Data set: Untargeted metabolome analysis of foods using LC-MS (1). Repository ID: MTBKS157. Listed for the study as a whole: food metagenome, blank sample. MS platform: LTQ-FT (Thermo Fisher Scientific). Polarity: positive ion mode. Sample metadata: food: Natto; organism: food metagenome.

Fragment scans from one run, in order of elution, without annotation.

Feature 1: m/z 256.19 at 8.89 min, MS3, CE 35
strong (>30%): 239.6694 250.5222
medium (5-30%): 83.8580 129.0617 175.9487 194.9966 198.1951 199.5677 213.0152 230.8965 235.2602 237.4243 240.5237 241.1618 244.4711 246.2191
weak (<5%): 130.1232 130.9568 147.0265 170.4663 204.0267 221.3559 222.0799 226.2808 231.7686 238.5618 242.2407 245.2172 246.9653 249.1946

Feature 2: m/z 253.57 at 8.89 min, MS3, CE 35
strong (>30%): 239.7685 244.3421
medium (5-30%): 176.2747 182.6023 212.9831 231.4158 241.6788
weak (<5%): 156.0468 222.7343

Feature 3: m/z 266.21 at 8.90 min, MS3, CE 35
strong (>30%): 248.1141 249.1447
medium (5-30%): 231.0597
weak (<5%): 110.0119 128.9459 137.8891 205.1494

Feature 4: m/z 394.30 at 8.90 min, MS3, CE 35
strong (>30%): 248.2369 266.0760 359.2317 376.2711
medium (5-30%): 239.1053 249.1225 257.0006 258.2096 313.6403 377.2662 381.6685
weak (<5%): 176.7297 230.1515 240.2745 249.9935 266.7839 294.3866 385.8791

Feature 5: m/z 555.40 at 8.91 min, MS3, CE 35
strong (>30%): 409.4153 440.4036 537.3137 538.4755
medium (5-30%): 229.2360 249.2364 255.0858 272.1123 284.3030 391.2854 392.3282 423.4271 427.3228 520.5401 521.4559
weak (<5%): 277.1141 374.2156 375.3676 434.3256 451.3821 476.5106 482.4967 494.2119

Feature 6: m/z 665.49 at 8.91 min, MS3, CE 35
strong (>30%): 537.3626 647.7431 648.6313
medium (5-30%): 254.2957 391.2808 475.1825 520.3340 533.5287 550.6170 551.2559 566.4971 605.6874 623.2778 631.5638 632.3898
weak (<5%): 242.0196 336.7248 409.5046 412.1633 478.9199 521.4227 538.4252 568.8317 602.4891

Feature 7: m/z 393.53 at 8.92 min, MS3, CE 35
strong (>30%): 355.7785 384.6346
medium (5-30%): 129.0056 278.0012 311.3941 347.1349 356.4156 375.6837 385.6096
weak (<5%): 180.7735 203.9818 285.8637 315.0932 329.5032 354.4874 361.9757 367.7885 371.9095 376.3066

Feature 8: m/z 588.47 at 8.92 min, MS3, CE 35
strong (>30%): 257.7966 403.4055 460.3846 571.3453
medium (5-30%): 221.8801 239.1154 258.4048 280.6235 302.3083 314.3055 407.3893 424.4571 518.4949 552.1769 553.6527 554.5598 570.5914 572.4631
weak (<5%): 215.7042 241.2499 275.1918 296.1569 297.2198 425.0664 426.2889 442.5031 443.2692 555.2998

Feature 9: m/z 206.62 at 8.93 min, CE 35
strong (>30%): 189.0540 198.0112
medium (5-30%): 83.9079 110.0636 129.0696 130.0002 147.0661 180.2115
weak (<5%): 101.0225 137.9380 171.0971 175.0236 175.8827 195.0004 200.9683

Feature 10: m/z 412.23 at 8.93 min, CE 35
strong (>30%): 266.1250 394.3195
medium (5-30%): 248.1790 249.1241 257.1745 258.2266 275.2276 284.1783 359.3589 376.3695 377.3768 395.3527 402.9825
weak (<5%): 239.2955 240.1760 267.1949 358.2622 385.2340 399.8792 404.0685 405.4583

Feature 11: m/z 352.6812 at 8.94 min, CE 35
strong (>30%): 344.3304
medium (5-30%): 335.7139
weak (<5%): 336.4185

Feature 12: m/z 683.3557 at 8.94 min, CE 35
strong (>30%): 555.4514 568.4438 665.4067
medium (5-30%): 412.3559 440.3681 537.4750 538.5191 648.4019 666.3869
weak (<5%): 377.2953 409.2123 536.7297 550.4290 551.5297 569.4410 647.3516 649.6270

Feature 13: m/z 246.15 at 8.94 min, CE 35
strong (>30%): 237.2997
medium (5-30%): 215.1163
weak (<5%): 119.9678 129.1323 156.0185 206.1722 238.2800 239.9094

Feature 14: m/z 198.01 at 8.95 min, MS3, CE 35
strong (>30%): 147.0440 175.1965 188.7496 189.6455
medium (5-30%): 83.8575 102.0335 109.9786 129.2054 129.9707 180.3048 183.5148
weak (<5%): 101.0741 138.1574 165.9826 184.1426

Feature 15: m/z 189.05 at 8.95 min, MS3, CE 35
strong (>30%): 180.0026
medium (5-30%): 84.0329 128.9842 157.4115 166.5265 171.1724 180.6900
weak (<5%): 109.9222

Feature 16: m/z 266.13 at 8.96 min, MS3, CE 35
strong (>30%): 248.1264 249.1896
medium (5-30%): 109.9230
weak (<5%): 138.0532 231.0874

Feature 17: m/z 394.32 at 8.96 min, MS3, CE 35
strong (>30%): 248.1075 266.0937 376.3377
medium (5-30%): 240.0836 249.1289 257.1174 359.3353 385.0354
weak (<5%): 239.1871 274.2690 341.6959 361.3978 377.3779

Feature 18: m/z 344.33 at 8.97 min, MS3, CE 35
strong (>30%): 335.6685
medium (5-30%): 287.2490 308.7369 317.6623 326.5886 336.2773
weak (<5%): 294.9411 303.7876 313.0206 321.6328 327.2436

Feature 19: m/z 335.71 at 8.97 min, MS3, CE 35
strong (>30%): 308.8487 317.7150 326.8900
medium (5-30%): 233.1583 240.8261 241.9152 243.1074 249.6501 278.3025 300.4160 303.9800 307.1729 307.8180 313.0491 318.7849 326.2249
weak (<5%): 168.9769 199.1371 222.1807 224.1212 234.2755 257.3513 289.8720 294.6284 295.3418 296.3746 297.1649 299.6913 321.8307

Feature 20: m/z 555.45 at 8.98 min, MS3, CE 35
strong (>30%): 409.2982 440.3274 537.2873 538.3657
medium (5-30%): 255.1240 272.2277 284.2383 391.3119 392.3198 423.4387 427.2328 451.1598 520.3141 521.3791
weak (<5%): 211.2268 249.1328 250.3933 254.2594 277.1987 294.2003 319.3007 322.4163 349.3071 388.1756 481.5477 510.1069

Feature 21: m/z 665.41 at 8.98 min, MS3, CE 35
strong (>30%): 537.4082 647.4454 648.5001
medium (5-30%): 266.0507 391.1635 412.2451 519.3234 520.3489 550.4269 621.4514 630.4240 631.3370 649.5076
weak (<5%): 249.0257 374.2317 377.5697 392.4809 405.3905 409.2207 493.4576 503.3312 504.5547 516.5836 538.2062 551.7103 586.3372 587.4156 629.4039

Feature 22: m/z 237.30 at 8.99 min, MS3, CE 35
strong (>30%): 215.2049 228.5362
medium (5-30%): 101.9760 206.6815 227.3700 229.2776
weak (<5%): 83.8647 129.0506 188.8717 197.5923 198.2587 205.7849 214.2437 219.5555 220.2180 223.7137

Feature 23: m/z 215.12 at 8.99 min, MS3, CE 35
strong (>30%): 185.5029 200.0572 206.5252
medium (5-30%): 130.2909 163.0638 172.6480 176.7162 182.6533 186.3321 194.1467 198.0360
weak (<5%): 113.5251 127.0207 192.6367 193.2417 194.9743

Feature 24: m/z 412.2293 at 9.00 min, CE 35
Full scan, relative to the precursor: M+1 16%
strong (>30%): 266.1791 284.1806 377.2566 394.2804
medium (5-30%): 248.1583 249.1279 257.1428 258.2444 275.2139 359.2202 376.2383 395.3025 403.0952
weak (<5%): 231.0402 239.1464 240.2078 267.1931 402.3749

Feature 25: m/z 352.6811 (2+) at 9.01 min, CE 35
strong (>30%): 344.3007
medium (5-30%): 335.6035
weak (<5%): 295.7016 326.6610 336.2397 346.3205 576.3087

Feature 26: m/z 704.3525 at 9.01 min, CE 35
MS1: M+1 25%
strong (>30%): 687.5572
medium (5-30%): 497.5534 515.4022 559.0003 572.4137 576.2270 669.5482 686.6003
weak (<5%): 368.2824 386.4465 412.2307 505.4410 522.5476 540.3402 541.2821 554.4745 590.5146 651.5047 668.6884 685.4428 695.4506

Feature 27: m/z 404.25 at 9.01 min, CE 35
strong (>30%): 386.2827
medium (5-30%): 240.1613 258.2149 276.1964 285.2365 385.1499 387.3573 395.0671
weak (<5%): 129.0427 222.1325 257.2726 259.1179 335.9379 368.3728 369.3994 395.9677 397.6655

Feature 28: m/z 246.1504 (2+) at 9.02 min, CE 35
strong (>30%): 237.3194 390.3117
medium (5-30%): 195.5779 215.1695 228.5074 372.3167 373.2689
weak (<5%): 119.9783 129.0381 186.7345 224.0560 227.2571 229.1993 234.0701 234.9220 238.2613 239.6022 363.3715 391.4560

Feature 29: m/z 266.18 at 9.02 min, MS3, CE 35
strong (>30%): 248.0948 249.0718
weak (<5%): 109.8902 231.1166

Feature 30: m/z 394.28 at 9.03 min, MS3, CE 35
strong (>30%): 248.0618 266.1941 376.2704
medium (5-30%): 239.3188 249.1364 257.2178 359.3328 377.3508
weak (<5%): 220.3620 240.2863 294.2781 358.4091 385.2364
